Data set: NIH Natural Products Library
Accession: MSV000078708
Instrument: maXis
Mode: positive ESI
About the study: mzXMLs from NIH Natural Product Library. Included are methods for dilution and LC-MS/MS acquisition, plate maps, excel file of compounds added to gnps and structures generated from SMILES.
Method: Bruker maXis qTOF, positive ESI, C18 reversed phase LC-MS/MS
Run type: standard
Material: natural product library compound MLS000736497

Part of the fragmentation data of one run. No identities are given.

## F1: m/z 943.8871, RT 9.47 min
dominant (above 60% of base peak) at m/z 677.9664 522.8302 343.2195 536.4789 523.8045 608.7561 257.2197 746.3663 214.9194 409.0356 175.0368 331.2258 198.2328 646.7311 866.5642 212.8442 401.1569 620.0275 718.1970 766.3208 296.3326.
major (25-60%) at m/z 223.1065 247.2483 509.8296 240.9275 384.0211 599.2287 755.2603.

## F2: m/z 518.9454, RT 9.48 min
dominant (above 60% of base peak) at m/z 453.9433.
major (25-60%) at m/z 268.9655 395.4794 375.3196 401.1530 230.8870 328.2733 408.7941 199.9823 111.0798 118.9694 330.1003 430.9017 186.9847 287.8266 359.9845 366.7826 349.7800 355.3252 360.9140 167.9614 354.1894 370.9411 469.3230 129.0667 137.0988 347.2981 444.9065.

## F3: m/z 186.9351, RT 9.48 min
dominant (above 60% of base peak) at m/z 126.9681 98.9606.
major (25-60%) at m/z 130.9616 102.9574 120.9660 154.0681 128.9654 100.9580 111.9498 171.0810 101.8699 101.9704 116.9700 156.9668 115.0559 155.0602 126.8941 117.9773 160.9057 116.9880.
minor (5-25%) at m/z 118.9607 174.8946.

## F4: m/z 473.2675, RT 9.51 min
dominant (above 60% of base peak) at m/z 200.0646 202.0529 264.8267 170.9249 403.8760.
major (25-60%) at m/z 201.0530 371.2785 305.8737 121.0624 330.2848 344.7882 196.9321 351.1324 199.0560 155.9214 425.1947 142.9766 306.8490 387.1512 247.8934 338.7436 345.2244 365.2369 250.9389 331.2149 335.9327 150.0083 151.0056.

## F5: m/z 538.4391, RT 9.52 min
dominant (above 60% of base peak) at m/z 95.0096 134.0472 466.9721 229.0130 150.9641 357.9712 393.7657 442.4833 498.2980 482.9758 131.9175 395.4821 454.9235 480.4904.
major (25-60%) at m/z 237.8792 382.0232 232.9297 376.8133 453.9477 168.1833 200.1316 424.4774 449.9539 341.9283 186.9957 271.9340 404.4883 451.4788.

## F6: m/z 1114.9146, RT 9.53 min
dominant (above 60% of base peak) at m/z 194.0341 196.0314.
minor (5-25%) at m/z 813.9601 195.0385 490.4174 178.0194 198.0480 971.4351 165.0596 548.2366 176.0229 289.3446 921.9940 934.5693 197.0443 560.8523 580.2605 927.0043 929.4295 192.0255 139.9894 174.0036 194.8793 500.2723 790.2044 1014.9968 193.7862 350.8715.

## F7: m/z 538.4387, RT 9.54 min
dominant (above 60% of base peak) at m/z 395.4854 489.5540 229.9200 395.1886 368.9678 378.9061.
major (25-60%) at m/z 167.9589 218.8555 382.8755 430.3980 247.9342 363.1216 509.8972 372.2494 377.4587 150.9628 214.9075 250.9831 273.9263 308.1330 430.7077 469.2585 492.6544 432.9450 227.9241 395.9089 250.9137 442.4751.

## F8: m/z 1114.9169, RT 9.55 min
dominant (above 60% of base peak) at m/z 194.0345.
major (25-60%) at m/z 196.0321.
minor (5-25%) at m/z 195.0392 174.0089 148.9803 152.9906 197.0532 618.4777 192.0228 193.0251 517.3208 776.9406 1090.1714 176.0261 579.6998 178.0247 983.6429 176.9986 212.0003 94.9475 481.7956 197.0802 771.5637 168.9999 685.7772 169.0257 886.0286 1087.9385.

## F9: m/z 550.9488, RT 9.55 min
dominant (above 60% of base peak) at m/z 115.9604.
major (25-60%) at m/z 133.9702 111.9696 413.7867 433.9295 411.2524 95.0129 148.9657 314.8771 167.9434 310.9659 320.8734 339.3226 385.4616 119.9514 547.8965 342.1696 250.9091 379.0146 106.9657 184.9575 354.7553 545.9278 181.9011 210.9121 229.9929 251.2133 254.9652.

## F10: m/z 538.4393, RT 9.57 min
dominant (above 60% of base peak) at m/z 321.9506 299.9681 382.7779 186.9302 373.8673 482.4638 95.0095 407.8208 356.3987 153.0003 509.9012 368.9620 424.4812 107.9703 168.9765 220.9151 442.4789 454.7915 366.4129 257.0728 351.1136 384.3095 319.9327 313.9840 447.7484 451.4872 427.8788 441.1239.

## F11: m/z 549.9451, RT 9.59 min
dominant (above 60% of base peak) at m/z 115.9587.
major (25-60%) at m/z 133.9706 166.9427 320.9135 166.0274 186.9520 358.9845.
minor (5-25%) at m/z 453.9474 375.8209 134.9703 383.7948 106.9677 183.9519 184.9493 355.7416 387.7896 341.9340 387.9307 175.9885 424.4730 462.9509 234.9598 361.0046 423.4158 426.7928 487.1569 192.9282 258.9652.

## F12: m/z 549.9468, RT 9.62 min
dominant (above 60% of base peak) at m/z 115.9614.
major (25-60%) at m/z 133.9694 184.9521.
minor (5-25%) at m/z 126.0594 386.4742 166.0506 255.0126 398.3201 321.9319 414.7264 424.9982 480.5165 462.9812 230.9294 256.9612 385.9618 543.9600 383.8886 391.9314 432.8787 196.1203 117.9564 166.9403 337.7993 453.9561 238.9454 175.9890 245.9350.
